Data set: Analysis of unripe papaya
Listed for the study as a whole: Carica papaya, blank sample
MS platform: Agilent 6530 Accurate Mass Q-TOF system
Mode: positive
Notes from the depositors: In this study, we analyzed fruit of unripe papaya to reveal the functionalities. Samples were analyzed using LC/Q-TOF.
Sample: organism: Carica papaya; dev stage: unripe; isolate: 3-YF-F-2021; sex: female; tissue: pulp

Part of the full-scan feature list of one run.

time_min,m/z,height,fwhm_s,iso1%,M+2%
2.10,304.084,1.7e3,2,-,-
2.10,158.972,1.6e3,2,-,-
2.10,513.030,1.4e3,1,-,-
2.11,599.275,2.6e3,3,33,-
2.11,209.130,1.7e3,3,-,-
2.11,200.549,1.7e3,5,-,-
2.11,186.970,1.6e3,4,-,-
2.11,197.073,1.6e3,3,-,-
2.11,295.012,1.6e3,3,-,-
2.11,446.104,1.5e3,1,-,-
2.11,233.052,1.5e3,6,-,-
2.11,513.023,1.4e3,2,-,-
2.11,483.072,1.4e3,6,-,-
2.11,340.167,1.4e3,5,-,-
2.11,275.158,3.9e3,8,-,-
2.11,425.174,3.2e3,8,25,-
2.11,215.062,2.3e3,4,-,-
2.12,289.075,4.1e3,1,-,-
2.12,206.099,1.6e3,2,-,-
2.12,191.040,3.0e3,9,-,-
2.12,425.178,2.8e3,3,-,-
2.12,599.281,2.4e3,2,-,-
2.12,312.073,1.8e3,4,-,-
2.12,264.073,1.7e3,3,-,-
2.12,251.046,1.7e3,4,-,-
2.12,482.075,1.4e3,3,-,-
2.13,330.139,2.7e3,5,-,-
2.13,463.076,2.6e3,1,-,-
2.13,298.064,2.4e3,3,-,-
2.13,209.127,2.1e3,3,-,-
2.13,445.086,1.9e3,6,-,-
2.13,349.067,1.6e3,4,-,-
2.13,250.052,1.5e3,2,-,-
2.13,409.090,1.3e3,6,-,-
2.13,143.022,3.7e3,8,-,-
2.13,413.112,1.8e3,5,-,-
2.13,161.043,1.8e3,3,-,-
2.13,263.153,1.3e3,1,-,-
2.14,293.304,2.7e3,2,-,-
2.14,256.083,2.6e3,4,-,-
2.14,280.995,2.4e3,5,-,-
2.14,497.051,1.9e3,8,-,-
2.14,414.047,1.6e3,6,-,-
2.14,189.121,1.5e3,2,-,-
2.14,365.096,1.3e3,3,-,-
2.14,279.117,2.0e3,2,-,-
2.14,238.041,1.5e3,2,-,-
2.15,207.059,2.9e3,2,-,-
2.15,219.096,1.7e3,5,-,-
2.15,415.064,2.0e3,1,-,-
2.15,129.054,2.5e3,4,-,-
2.15,283.108,2.4e3,1,-,-
2.15,323.111,1.8e3,2,-,-
2.15,463.082,1.7e3,2,-,-
2.15,305.086,1.3e3,2,-,-
2.16,215.058,2.2e3,6,-,-
2.16,312.068,2.1e3,3,-,-
2.16,157.015,1.9e3,6,-,-
2.16,445.079,1.5e3,5,-,-
2.16,162.074,1.4e3,2,-,-
2.16,164.065,1.3e3,2,-,-
2.17,205.047,2.4e3,3,31,-
2.17,73.029,2.4e3,17,-,-
2.17,289.136,2.3e3,4,-,-
2.17,305.078,1.4e3,5,-,-
2.17,411.086,1.4e3,4,-,-
2.17,415.055,2.0e3,5,-,-
2.17,130.083,1.3e3,2,-,-
2.17,118.121,2.0e3,3,-,-
2.17,131.044,1.9e3,7,-,-
2.17,200.545,1.4e3,3,-,-
2.17,306.077,1.3e3,3,-,-
2.17,294.001,1.3e3,2,-,-
2.18,128.070,2.5e3,2,-,-
2.18,178.105,1.5e3,5,-,-
2.18,116.034,1.3e3,1,-,-
2.18,265.025,2.3e3,4,-,-
2.18,174.969,1.7e3,12,-,-
2.18,125.022,1.3e3,4,-,-
2.19,232.120,2.1e3,6,-,-
2.19,161.046,2.0e3,3,-,-
2.19,483.068,1.5e3,3,-,-
2.19,332.962,1.4e3,6,-,-
2.19,248.112,3.9e3,10,-,-
2.19,129.048,1.6e3,2,-,-
2.19,298.068,1.3e3,2,-,-
2.19,304.080,2.3e3,4,-,-
2.19,122.964,1.6e3,8,-,-
2.19,125.985,1.5e3,4,-,-
2.19,233.983,1.4e3,3,-,-
2.20,117.058,1.4e3,5,-,-
2.20,225.064,1.4e3,4,-,-
2.21,326.110,2.8e3,6,-,-
2.21,205.114,2.3e3,7,-,-
2.21,151.035,1.9e3,6,-,-
2.22,280.995,3.2e3,4,-,-
2.22,367.168,2.7e3,6,-,-
2.22,301.010,2.9e3,8,-,-
2.22,124.028,1.8e3,9,-,-
2.22,129.017,1.8e3,2,-,-
